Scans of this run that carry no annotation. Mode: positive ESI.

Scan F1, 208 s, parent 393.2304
#mass/charge,Relative intensity (%)
70.067,9.2
84.048,14.8
84.082,29.2
86.099,48.0
102.056,12.7
110.073,83.3
112.089,13.1
113.071,6.6
115.088,15.7
120.082,74.8
129.104,100.0
130.067,7.0
130.104,7.5
136.077,8.3
146.062,9.9
155.086,6.4
159.094,12.6
166.063,7.6
166.089,7.0
200.144,7.1
201.127,11.8
209.144,9.1
213.086,6.6
231.128,8.9
237.140,10.2
241.129,6.6
252.113,7.5
254.162,11.3

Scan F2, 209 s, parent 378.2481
#mass/charge,Relative intensity (%)
70.068,12.1
72.083,31.0
84.045,6.0
84.083,17.5
86.099,94.7
110.074,15.1
112.090,5.7
120.084,75.1
121.086,5.6
129.105,44.4
130.067,7.2
132.083,7.0
136.079,14.8
159.095,7.3
164.081,6.4
166.090,27.7
172.119,9.3
181.101,5.2
185.107,5.4
185.169,100.0
186.130,4.7
186.171,6.5
187.148,4.8
213.166,16.7
217.144,6.1
265.160,9.6
279.176,9.0
313.202,5.3

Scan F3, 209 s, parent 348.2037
#mass/charge,Relative intensity (%)
72.083,6.8
84.083,13.9
86.099,35.3
104.055,26.8
110.074,30.0
120.083,26.6
127.090,5.1
129.106,35.5
130.071,44.4
132.081,7.0
136.080,9.3
144.084,10.3
146.122,100.0
147.122,4.7
157.138,8.2
158.066,11.2
159.094,17.3
172.085,9.4
175.094,41.7
180.105,6.7
189.109,7.0
203.089,9.1
217.161,10.8
223.162,5.4
226.125,5.0
249.134,8.9
251.155,5.6
253.169,6.7

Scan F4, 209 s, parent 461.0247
#mass/charge,Relative intensity (%)
70.069,10.2
72.083,7.6
84.084,25.9
86.099,26.9
110.074,61.6
120.084,73.9
121.086,8.4
129.105,100.0
130.069,6.9
130.108,7.9
132.104,7.0
136.079,30.4
143.122,8.7
155.087,8.3
155.121,8.3
156.080,15.4
159.096,13.8
166.064,6.9
167.094,8.3
169.138,6.7
171.153,10.4
201.129,8.1
215.143,8.1
226.123,9.6
239.155,7.4
240.141,10.3
253.173,9.0
266.167,7.2

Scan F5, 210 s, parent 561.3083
#mass/charge,Relative intensity (%)
70.068,9.8
72.084,9.9
84.047,16.7
84.083,22.7
86.099,35.2
110.074,55.4
120.083,35.7
129.105,100.0
130.053,15.7
136.079,25.9
155.085,9.7
159.094,13.6
171.118,10.7
173.132,23.1
183.116,24.8
185.169,30.2
187.148,13.9
197.135,14.1
200.145,17.6
201.128,25.5
213.167,9.7
215.144,9.8
226.160,12.0
231.050,14.5
240.139,13.6
243.142,15.5
255.116,10.3
273.126,10.6

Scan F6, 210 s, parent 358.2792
#mass/charge,Relative intensity (%)
84.082,6.4
86.099,100.0
87.103,6.5
96.084,3.8
110.073,14.6
120.084,38.6
129.104,18.5
130.068,9.7
132.110,4.5
136.080,13.0
142.068,4.0
144.088,4.1
145.052,5.0
159.095,6.7
197.133,4.2
199.185,62.3
200.189,9.5
201.196,4.0
216.128,6.7
227.181,6.5
236.148,4.1
239.160,5.1
245.195,12.8
253.173,9.7

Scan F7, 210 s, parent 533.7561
#mass/charge,Relative intensity (%)
70.067,20.1
84.046,14.7
84.082,24.6
86.098,37.7
102.056,8.7
110.072,31.9
120.081,58.1
123.045,8.5
127.087,15.7
129.103,100.0
130.050,7.5
130.066,9.9
136.077,69.6
137.079,8.5
155.083,20.0
159.093,25.7
165.055,16.3
171.115,10.2
173.129,7.7
182.083,17.5
183.151,7.9
186.125,8.6
188.104,10.9
197.131,9.5
201.123,9.0
219.151,7.5
226.157,26.3
283.180,11.1

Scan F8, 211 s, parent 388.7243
#mass/charge,Relative intensity (%)
84.046,15.9
84.082,46.6
86.098,75.6
101.071,9.7
110.072,60.0
120.082,90.5
121.084,12.8
129.103,100.0
130.065,11.0
131.118,25.2
136.077,17.1
143.119,19.2
146.062,10.4
146.119,31.7
159.092,17.2
166.087,13.9
176.119,13.8
185.105,13.1
188.072,23.5
197.131,35.1
207.089,12.1
208.099,11.9
225.125,18.1
252.109,16.0
253.167,28.3
256.167,60.0
257.151,29.2
270.192,10.8

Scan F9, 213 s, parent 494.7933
#mass/charge,Relative intensity (%)
70.066,27.4
72.082,8.6
84.045,14.6
84.081,31.3
86.097,53.6
101.071,10.8
110.071,47.5
120.081,63.2
129.102,100.0
130.104,10.2
132.102,9.5
136.075,36.9
153.103,53.9
155.081,11.9
159.090,12.3
166.084,25.1
169.097,13.0
171.112,10.1
173.128,15.9
183.115,8.7
197.127,9.5
201.104,87.4
202.106,12.3
203.119,32.1
229.099,49.3
254.149,10.2
265.154,11.8
328.168,12.3

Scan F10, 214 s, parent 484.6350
#mass/charge,Relative intensity (%)
70.066,8.3
84.045,7.1
84.081,19.3
86.096,23.6
101.071,9.1
110.071,17.8
115.086,4.2
120.080,27.1
127.086,7.9
129.102,100.0
130.106,5.7
136.075,12.3
141.102,7.0
143.117,8.9
155.081,11.4
159.089,4.3
169.098,4.4
171.111,6.9
173.128,5.3
226.118,7.7
239.150,9.0
240.133,18.6
242.184,7.9
270.184,4.4
299.171,5.1
311.206,4.6
327.203,4.4
339.202,5.7

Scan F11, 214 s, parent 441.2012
#mass/charge,Relative intensity (%)
70.066,17.5
84.045,23.1
84.081,32.1
86.096,43.5
104.053,10.9
110.070,38.7
112.086,16.6
115.085,18.4
120.080,100.0
121.084,13.4
129.102,78.1
130.049,21.7
132.102,9.3
136.074,62.4
143.081,21.5
169.131,11.3
185.164,30.4
191.084,13.9
213.158,17.1
217.133,13.9
226.114,9.5
231.041,14.2
240.135,11.1
268.138,14.5
271.121,10.3
347.182,9.4
358.148,10.0
375.179,20.2

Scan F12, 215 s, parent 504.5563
#mass/charge,Relative intensity (%)
70.066,10.1
84.081,32.0
86.097,24.9
104.053,7.8
110.071,21.5
120.081,40.8
121.082,7.6
129.102,100.0
130.104,7.0
132.100,12.2
136.075,39.3
143.117,18.4
157.132,8.5
159.091,9.3
171.113,7.8
173.129,8.5
183.111,6.9
183.146,8.4
186.126,6.6
189.123,6.1
201.123,8.8
211.146,6.1
219.113,7.8
229.154,7.0
253.165,14.6
270.189,6.2
383.274,7.0
454.309,7.4

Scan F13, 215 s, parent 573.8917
#mass/charge,Relative intensity (%)
70.067,8.1
84.044,7.8
84.081,22.6
86.097,42.0
110.071,39.2
120.081,32.6
129.102,100.0
130.065,11.6
130.104,9.6
132.101,12.0
136.075,31.1
141.102,7.5
147.074,15.2
155.083,7.4
159.092,20.3
171.111,11.9
173.127,14.1
185.163,16.7
197.127,7.8
201.121,12.8
213.160,9.4
215.138,8.3
219.133,12.1
226.118,9.2
227.105,8.5
240.132,9.3
243.138,7.6
383.149,19.1

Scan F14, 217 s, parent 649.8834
#mass/charge,Relative intensity (%)
72.081,23.4
86.096,42.2
110.071,30.7
120.080,40.3
128.106,15.7
129.102,74.6
132.077,14.0
136.075,26.0
147.112,32.1
173.127,100.0
183.111,51.5
183.147,29.9
185.091,13.6
201.121,99.3
211.144,21.5
214.117,19.4
243.107,33.3
260.197,19.9
282.181,34.5
312.128,13.4
330.139,16.7
357.247,76.8
358.251,17.7
425.211,16.5
444.279,59.6
445.282,18.5
557.360,23.9
649.888,15.9

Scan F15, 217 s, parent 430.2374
#mass/charge,Relative intensity (%)
70.068,9.4
84.080,36.0
86.096,58.4
103.053,7.0
110.071,41.1
112.083,8.4
120.080,95.8
129.101,100.0
130.064,31.7
132.102,8.5
136.073,21.0
141.098,7.9
143.118,8.6
155.117,7.7
157.132,18.6
159.091,37.2
170.057,7.3
173.127,7.8
183.110,22.8
199.106,7.0
200.136,17.8
201.119,8.7
209.092,13.1
225.134,7.9
226.119,9.3
227.104,9.8
243.138,7.6
285.127,7.1

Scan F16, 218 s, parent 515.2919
#mass/charge,Relative intensity (%)
70.065,18.0
84.045,19.0
84.080,18.2
86.096,62.3
101.071,12.0
110.070,55.8
120.080,98.1
129.101,100.0
136.075,57.5
141.101,23.1
143.117,14.2
155.080,18.0
156.076,17.0
159.089,16.7
161.091,10.7
167.089,10.5
169.095,23.0
183.149,19.7
185.163,63.6
197.129,13.4
213.159,47.7
217.133,18.1
233.163,14.0
235.143,10.4
240.135,12.8
251.148,10.4
254.150,12.8
308.168,10.2

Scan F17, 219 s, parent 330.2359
#mass/charge,Relative intensity (%)
86.096,66.1
87.099,4.2
120.082,1.3
130.063,1.5
146.116,100.0
147.120,7.6
157.132,33.7
158.135,2.7
185.126,8.7
217.153,19.0
218.159,1.5

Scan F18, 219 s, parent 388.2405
#mass/charge,Relative intensity (%)
70.065,5.5
84.043,18.9
84.080,11.0
86.096,100.0
87.099,6.5
102.054,13.3
103.055,7.9
110.070,19.8
116.069,4.4
120.079,45.0
121.082,6.3
129.100,35.2
136.073,10.6
146.116,70.9
147.119,10.0
170.058,4.6
170.116,4.5
183.110,9.7
197.126,72.2
198.135,4.4
215.136,58.4
216.138,6.5
225.122,10.8
243.131,8.7
244.134,4.8
253.169,4.3
257.146,27.5
258.153,5.4

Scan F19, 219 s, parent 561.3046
#mass/charge,Relative intensity (%)
70.066,10.3
84.044,15.3
84.080,22.7
86.096,57.4
101.070,11.1
102.053,11.9
110.070,96.2
120.080,36.2
129.101,100.0
132.101,12.0
136.075,34.7
155.080,10.4
159.089,24.2
173.092,9.5
185.163,13.9
186.123,9.6
188.069,47.0
189.073,12.3
201.122,10.9
205.096,11.7
209.100,12.3
213.157,9.4
240.130,10.6
242.147,15.6
244.162,9.3
266.158,14.9
292.138,9.2
338.140,10.1

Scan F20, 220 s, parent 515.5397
#mass/charge,Relative intensity (%)
70.065,15.0
84.045,13.1
84.080,30.7
86.096,64.2
110.070,54.1
120.079,51.6
126.021,12.1
129.101,100.0
130.063,14.9
132.080,10.9
136.073,50.0
141.101,9.7
155.083,9.9
157.132,9.6
159.090,23.6
165.052,15.1
171.113,14.8
173.126,18.1
182.082,12.5
185.163,32.4
197.126,9.5
201.120,12.7
213.157,21.3
215.137,28.5
226.152,9.2
337.249,16.2
338.180,19.0
462.263,27.3

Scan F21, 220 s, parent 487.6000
#mass/charge,Relative intensity (%)
70.067,9.0
84.080,22.3
86.097,43.5
104.053,8.6
110.070,24.6
120.080,100.0
121.084,11.5
129.101,65.1
136.075,15.2
159.089,7.6
183.149,18.6
191.117,21.5
197.127,6.4
201.122,6.9
211.142,6.8
215.137,12.0
219.111,8.0
226.117,12.9
233.163,10.1
243.133,9.2
244.128,9.0
253.162,8.8
287.133,9.0
304.160,5.9
350.216,7.3
367.240,5.6
385.254,16.6
417.243,7.9

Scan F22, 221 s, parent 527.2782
#mass/charge,Relative intensity (%)
70.066,11.7
84.045,7.5
84.080,25.3
86.097,59.3
101.070,9.0
102.054,15.9
104.051,8.2
110.071,30.9
120.079,80.3
121.083,8.5
124.086,8.8
129.101,100.0
131.117,13.7
136.074,33.6
143.116,7.7
155.081,10.1
157.095,14.7
159.091,13.4
166.084,28.8
169.131,7.9
183.147,8.5
185.091,12.2
199.107,7.5
201.121,14.7
227.106,9.2
240.132,11.8
242.149,10.2
342.128,25.6

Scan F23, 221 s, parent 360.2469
#mass/charge,Relative intensity (%)
70.066,9.3
74.059,8.8
84.079,5.8
86.096,100.0
103.055,5.1
110.069,16.2
120.079,95.0
121.064,5.7
125.107,9.7
129.100,22.5
136.076,5.3
141.137,8.6
142.122,24.1
146.116,76.6
147.120,5.2
152.107,6.0
157.133,6.6
169.129,9.7
170.058,5.6
170.136,6.8
180.100,70.3
187.144,42.8
197.127,9.8
206.118,10.2
220.135,6.7
247.166,16.7
251.135,8.3
257.152,6.3

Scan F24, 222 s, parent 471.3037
#mass/charge,Relative intensity (%)
70.066,14.1
84.081,25.0
86.096,58.1
110.071,20.7
120.080,30.7
129.101,100.0
130.103,11.1
132.101,28.1
136.075,15.6
157.097,10.3
169.132,23.6
171.113,9.5
185.091,14.6
185.128,15.4
187.143,14.6
197.129,15.1
201.123,66.7
215.138,12.7
224.172,12.6
229.118,15.1
233.148,35.2
242.185,17.5
254.148,14.1
270.180,15.1
298.174,11.4
341.221,12.9
400.253,11.7
428.249,16.7

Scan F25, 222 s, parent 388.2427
#mass/charge,Relative intensity (%)
84.044,17.2
84.080,11.0
86.096,100.0
102.054,26.9
110.071,19.1
115.086,5.0
120.079,23.4
121.081,4.4
129.100,38.2
130.105,5.0
136.076,6.4
146.116,74.1
147.116,11.2
159.092,8.8
170.119,7.0
197.126,62.1
198.129,9.8
215.138,61.8
216.142,7.8
225.122,11.0
226.118,7.2
226.152,5.6
239.149,5.7
243.130,16.3
257.149,36.5
258.153,6.8
261.124,4.0
386.206,11.9

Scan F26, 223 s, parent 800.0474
#mass/charge,Relative intensity (%)
72.082,7.5
86.097,21.7
110.070,5.5
120.080,9.0
129.101,25.3
136.075,7.3
159.092,7.1
171.149,7.4
185.164,100.0
186.167,9.3
187.108,5.4
197.127,6.7
213.159,78.5
214.160,7.4
215.102,8.6
226.118,5.6
232.109,7.6
243.134,5.4
287.096,6.0
308.169,6.2
312.227,7.1
444.245,10.2
456.223,8.8
589.343,13.3
660.381,22.4
661.386,8.2
775.403,9.1
800.047,13.5

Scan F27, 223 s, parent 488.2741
#mass/charge,Relative intensity (%)
70.065,9.7
84.045,12.2
84.082,29.6
86.097,44.2
102.056,7.2
110.071,52.8
112.086,7.3
120.080,34.9
129.101,100.0
130.063,8.4
132.100,15.2
136.075,50.1
137.078,6.3
157.132,12.4
159.059,9.4
159.092,10.5
173.127,6.4
183.148,6.7
197.129,6.5
201.123,11.1
226.117,7.0
226.154,10.9
229.154,12.0
239.148,6.5
243.130,7.0
253.164,8.8
270.190,7.8
341.184,6.3

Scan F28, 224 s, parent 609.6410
#mass/charge,Relative intensity (%)
70.066,24.6
84.045,12.0
84.081,26.8
86.097,40.5
110.071,35.1
115.086,12.3
120.080,71.8
127.087,14.2
129.101,100.0
136.075,97.5
137.078,12.1
143.080,25.0
155.081,24.0
159.090,18.5
159.112,27.5
165.053,51.5
171.076,16.0
171.112,32.4
182.081,58.8
188.101,34.8
198.085,25.0
199.108,19.0
216.096,37.5
221.127,12.0
226.154,47.1
283.129,17.2
283.174,22.7
380.179,27.5

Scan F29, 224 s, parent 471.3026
#mass/charge,Relative intensity (%)
70.066,10.1
72.082,10.4
84.045,8.0
84.081,29.2
86.097,34.4
103.053,8.7
110.071,44.0
115.086,7.8
120.080,73.0
121.083,13.1
129.102,100.0
130.063,13.4
130.105,9.8
136.076,68.2
143.117,11.7
155.082,10.6
157.102,10.8
159.091,15.2
166.087,9.0
169.134,9.6
183.148,12.6
199.106,9.6
199.180,8.8
201.122,16.7
211.144,8.0
226.155,7.8
229.152,8.6
233.149,7.7

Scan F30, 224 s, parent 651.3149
#mass/charge,Relative intensity (%)
70.066,11.7
72.081,9.7
84.082,11.7
86.097,28.7
110.070,16.3
120.080,42.7
127.086,10.5
129.102,72.9
136.075,44.4
155.081,10.9
159.112,100.0
160.116,9.6
165.054,19.5
169.098,12.1
169.134,17.2
171.112,13.6
182.081,20.4
187.106,18.2
197.126,12.4
199.106,13.9
226.154,24.6
283.177,13.9
294.180,9.5
328.221,16.0
349.676,10.6
371.204,14.0
380.181,14.3
632.313,16.1

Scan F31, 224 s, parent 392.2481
#mass/charge,Relative intensity (%)
84.080,17.7
86.096,43.5
87.102,5.3
110.071,21.2
120.080,100.0
121.082,9.1
129.103,47.4
130.067,5.1
136.073,14.3
139.088,8.4
142.123,5.5
147.047,5.7
159.090,6.6
164.075,9.5
167.091,6.0
180.102,17.6
181.100,5.6
187.143,9.5
191.126,5.2
197.131,5.5
199.173,5.9
209.089,7.4
211.149,5.6
223.150,6.9
226.153,7.8
233.163,12.3
253.164,16.7
254.166,6.5

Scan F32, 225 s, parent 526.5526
#mass/charge,Relative intensity (%)
70.066,10.3
84.045,9.8
84.081,19.1
86.097,46.9
110.071,53.5
120.080,59.8
129.102,100.0
130.103,8.5
132.102,8.6
136.076,31.8
141.103,10.2
143.117,10.6
155.083,9.3
159.089,16.8
165.055,7.5
166.087,8.7
169.097,8.3
183.146,11.1
186.125,8.7
187.108,7.6
201.122,7.5
215.137,7.5
226.116,10.4
240.131,8.0
244.131,8.9
251.151,9.8
284.122,9.7
401.140,16.0

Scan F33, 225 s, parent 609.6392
#mass/charge,Relative intensity (%)
70.066,22.5
84.081,18.7
86.097,52.9
101.071,12.2
110.072,30.1
120.080,68.7
127.085,13.1
129.101,100.0
136.075,69.1
143.080,15.0
155.082,13.2
159.089,15.8
159.112,15.5
165.054,23.9
171.111,20.9
182.080,41.6
188.102,27.3
197.126,13.0
199.105,16.5
201.120,18.2
216.097,22.6
221.129,13.5
226.153,31.1
240.132,14.5
249.124,12.1
263.137,16.5
283.174,16.8
380.180,13.5

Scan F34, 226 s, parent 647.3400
#mass/charge,Relative intensity (%)
70.066,10.9
86.097,14.1
110.069,11.1
120.080,22.1
129.101,37.9
136.074,22.2
155.081,13.0
157.096,30.6
159.091,53.2
159.111,30.3
167.081,58.5
185.091,84.5
186.093,10.3
187.106,11.7
238.154,11.9
266.148,72.2
267.152,11.9
284.160,100.0
285.161,11.9
412.724,16.3
413.227,9.9
426.247,16.0
442.242,28.8
470.237,30.4
471.244,13.1
494.216,12.1
511.241,13.7
647.339,28.5

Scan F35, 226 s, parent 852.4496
#mass/charge,Relative intensity (%)
70.065,4.9
86.096,12.0
101.071,4.8
120.081,5.1
129.101,13.1
136.074,9.8
159.090,9.2
183.148,45.4
211.144,41.2
212.143,5.0
229.118,6.8
242.148,4.9
245.186,11.9
294.180,5.0
330.165,7.1
342.238,100.0
343.240,22.4
452.286,6.0
470.295,7.2
561.259,8.7
561.766,5.2
626.316,4.8
681.833,9.3
682.332,9.6
730.360,4.9
786.905,6.3
838.407,6.3
852.447,5.5

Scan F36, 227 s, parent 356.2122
#mass/charge,Relative intensity (%)
72.081,17.8
84.082,3.7
86.097,9.5
104.052,11.6
110.070,100.0
111.073,9.6
120.078,7.7
129.101,14.6
138.064,5.5
155.116,26.0
156.073,11.2
158.098,24.5
159.102,4.2
166.060,8.2
178.132,7.0
183.149,6.2
203.120,40.7
204.122,7.7
211.143,3.8
223.153,21.2
231.115,9.3
234.123,10.0
251.150,22.7
252.150,5.0
269.157,36.6
270.161,3.8
287.152,3.8
350.216,5.4

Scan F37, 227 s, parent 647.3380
#mass/charge,Relative intensity (%)
70.066,22.5
84.081,16.0
86.096,65.0
110.071,51.5
120.080,62.6
129.101,100.0
136.074,81.2
143.116,20.1
155.080,20.6
157.095,29.4
159.091,56.0
159.111,26.7
166.085,15.4
167.081,34.0
173.125,14.0
183.146,18.9
185.091,65.4
185.127,25.4
201.120,18.1
226.118,13.4
226.153,13.6
242.147,26.5
266.148,43.3
284.158,61.2
285.158,17.2
442.243,14.4
470.238,13.9
647.328,18.0

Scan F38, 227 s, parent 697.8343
#mass/charge,Relative intensity (%)
70.066,11.4
86.096,13.4
110.070,12.2
120.080,15.1
129.101,28.9
136.074,14.1
155.079,10.1
157.096,31.3
159.090,36.9
167.080,62.0
185.090,94.1
186.093,12.2
187.103,9.6
226.117,9.1
238.154,12.4
256.164,9.4
266.147,77.6
267.151,11.5
284.158,100.0
285.162,17.2
426.247,13.1
442.241,36.0
443.247,10.3
464.228,16.2
470.236,34.8
471.239,12.0
494.218,7.7
697.834,26.7

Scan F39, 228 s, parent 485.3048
#mass/charge,Relative intensity (%)
70.066,11.0
84.081,26.3
86.097,32.2
110.070,20.3
112.085,5.7
120.080,33.4
121.084,5.9
129.101,100.0
130.062,6.8
130.104,6.5
136.074,12.9
141.100,6.4
157.132,7.3
159.089,18.2
170.056,5.8
171.111,5.8
173.127,5.9
183.147,6.2
186.123,6.2
199.178,11.5
211.144,7.0
226.116,6.9
227.113,9.7
245.114,6.0
253.162,13.6
270.186,7.3
369.258,5.6
383.267,6.1

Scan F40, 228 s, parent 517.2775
#mass/charge,Relative intensity (%)
70.065,14.6
84.044,16.9
84.081,26.8
86.096,41.7
110.071,55.9
120.080,94.8
121.083,10.0
126.019,10.7
129.101,100.0
130.064,12.2
132.080,12.7
136.075,31.5
141.101,10.3
159.090,37.2
166.058,14.9
169.096,9.8
170.057,11.5
171.112,16.1
173.126,13.4
185.128,9.3
201.121,9.2
207.115,9.6
215.135,11.1
235.115,11.3
237.132,19.3
251.147,16.7
303.142,12.4
400.193,10.3

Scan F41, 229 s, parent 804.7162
#mass/charge,Relative intensity (%)
70.067,5.8
84.080,8.8
86.096,41.8
110.070,9.5
120.081,23.7
129.101,34.1
136.074,16.8
166.085,8.3
169.095,7.3
183.112,5.4
185.162,100.0
186.168,11.6
201.122,8.5
213.157,67.9
214.158,8.8
229.116,10.1
230.075,5.5
232.110,6.6
287.094,6.2
343.156,6.7
441.271,5.7
478.270,6.1
589.344,12.2
660.376,30.3
661.383,6.2
775.404,14.4
798.705,5.4
804.721,13.7

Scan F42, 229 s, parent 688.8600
#mass/charge,Relative intensity (%)
70.066,19.7
72.081,11.3
84.081,20.5
86.096,53.8
110.070,30.6
120.080,54.6
129.101,100.0
130.064,12.4
136.074,62.5
143.116,15.0
157.132,11.5
159.088,27.3
166.085,38.8
183.112,14.7
185.164,12.4
197.126,13.9
201.121,26.0
212.100,14.8
213.084,17.8
215.136,14.6
226.151,13.2
229.117,13.0
229.149,14.4
235.143,18.1
240.133,12.5
243.133,14.5
251.102,21.2
253.116,16.3

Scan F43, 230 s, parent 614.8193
#mass/charge,Relative intensity (%)
70.066,15.7
84.045,11.6
84.081,19.5
86.096,65.2
101.071,11.7
110.070,52.3
120.079,45.7
129.101,85.9
136.074,100.0
141.100,14.9
155.116,14.7
159.090,22.5
166.083,13.6
171.112,10.7
183.111,21.1
183.147,11.4
186.122,18.9
199.179,38.5
200.137,40.0
201.122,13.7
213.086,14.5
217.082,12.4
228.132,28.3
231.122,11.9
235.140,18.0
237.132,19.7
251.150,12.4
254.157,11.8

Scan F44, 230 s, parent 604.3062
#mass/charge,Relative intensity (%)
70.066,14.3
72.081,17.5
86.096,22.0
110.070,100.0
120.080,25.5
129.101,51.2
136.074,88.1
159.090,18.0
165.053,49.6
166.058,27.4
171.147,70.7
173.127,10.8
182.079,68.6
183.148,25.3
199.141,36.0
207.085,25.2
209.137,16.0
211.141,9.6
220.105,12.7
223.106,13.5
224.112,11.5
235.081,9.3
237.132,37.2
252.105,37.2
269.112,44.6
336.201,16.0
341.187,11.0
351.176,15.1

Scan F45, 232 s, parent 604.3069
#mass/charge,Relative intensity (%)
70.066,12.1
72.081,24.4
86.096,22.9
110.070,100.0
112.086,9.7
120.080,23.8
129.101,45.9
136.074,92.1
157.097,9.1
159.090,14.4
165.053,42.6
166.059,27.3
171.148,73.7
182.079,71.0
183.148,19.6
199.142,32.7
207.085,24.3
209.138,16.1
220.107,13.2
223.105,19.6
224.112,11.4
237.132,39.0
252.106,39.0
269.112,38.0
324.162,10.5
336.200,18.3
341.188,10.8
351.175,15.0

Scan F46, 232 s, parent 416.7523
#mass/charge,Relative intensity (%)
72.082,6.6
84.083,6.8
86.097,49.0
112.086,14.7
115.086,9.5
120.080,100.0
121.083,14.0
129.101,59.0
143.115,7.3
157.095,29.0
158.091,9.3
165.102,7.2
171.110,24.5
175.115,7.6
177.101,28.7
180.098,8.1
183.110,6.0
205.094,10.3
228.132,7.0
271.172,38.1
287.151,21.5
288.202,8.2
305.159,10.0
344.169,13.5
345.170,6.9
362.178,6.8
379.202,9.9
415.211,5.6

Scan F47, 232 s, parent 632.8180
#mass/charge,Relative intensity (%)
70.066,16.5
84.081,25.6
86.097,34.5
110.070,52.6
120.079,40.6
129.101,100.0
130.064,44.4
132.080,13.0
136.074,58.3
141.101,13.4
143.117,13.2
159.090,68.4
165.052,19.3
169.096,16.4
170.060,12.2
173.127,12.9
182.079,18.9
183.111,11.9
183.148,24.6
186.122,51.4
187.143,14.0
200.137,12.3
201.122,22.5
203.102,12.9
211.145,13.2
214.117,19.0
252.106,13.5
269.111,16.6

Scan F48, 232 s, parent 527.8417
#mass/charge,Relative intensity (%)
70.066,17.7
74.061,11.1
84.081,24.0
86.096,40.2
110.071,17.2
120.080,38.2
129.101,100.0
130.064,15.0
132.101,31.3
159.090,16.6
169.131,24.5
171.111,9.3
185.126,10.0
187.143,17.0
197.128,13.7
199.179,43.3
201.122,8.9
215.136,16.1
227.173,13.7
233.148,66.4
234.151,10.3
242.186,12.7
298.173,12.6
362.238,11.7
382.240,11.7
400.253,17.2
468.350,16.6
497.305,8.8

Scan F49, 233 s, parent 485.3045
#mass/charge,Relative intensity (%)
70.066,14.6
84.044,7.3
84.080,31.1
86.097,45.3
103.052,8.2
110.070,35.0
113.070,9.6
120.080,61.3
121.082,7.3
129.101,100.0
130.101,8.3
132.098,7.6
136.074,55.0
139.084,7.4
141.101,9.1
157.101,7.6
157.128,8.4
159.091,15.5
166.084,15.1
169.131,8.6
173.127,14.8
183.147,10.2
185.162,10.7
211.139,9.8
215.136,9.0
217.134,10.5
239.150,11.3
240.136,7.8

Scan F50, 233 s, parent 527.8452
#mass/charge,Relative intensity (%)
70.066,13.1
84.082,28.1
86.097,44.8
110.071,31.7
120.080,63.5
129.064,10.8
129.101,100.0
130.064,11.8
132.101,27.2
157.131,10.3
159.091,29.0
169.133,19.1
171.111,11.2
185.126,14.4
186.123,13.6
187.144,14.2
197.128,11.8
199.179,31.7
215.140,10.9
216.097,10.9
233.148,34.9
242.185,10.4
270.181,10.6
303.143,10.1
355.268,9.6
382.244,9.7
400.256,11.5
468.351,9.5

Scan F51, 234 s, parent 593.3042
#mass/charge,Relative intensity (%)
84.081,14.1
86.096,27.3
101.071,7.6
102.055,8.2
110.071,24.7
120.080,100.0
121.083,9.9
126.020,7.6
129.102,64.9
136.076,15.7
159.091,10.7
166.086,11.3
171.111,8.4
200.137,7.2
207.110,14.3
217.132,7.7
239.148,16.4
245.128,8.9
256.174,11.5
284.125,12.8
454.351,9.1
462.264,8.7
482.343,10.4
536.233,10.8
554.243,80.6
555.250,25.5
567.430,7.6
572.252,21.4

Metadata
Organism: Mus musculus
Mass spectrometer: impact
Study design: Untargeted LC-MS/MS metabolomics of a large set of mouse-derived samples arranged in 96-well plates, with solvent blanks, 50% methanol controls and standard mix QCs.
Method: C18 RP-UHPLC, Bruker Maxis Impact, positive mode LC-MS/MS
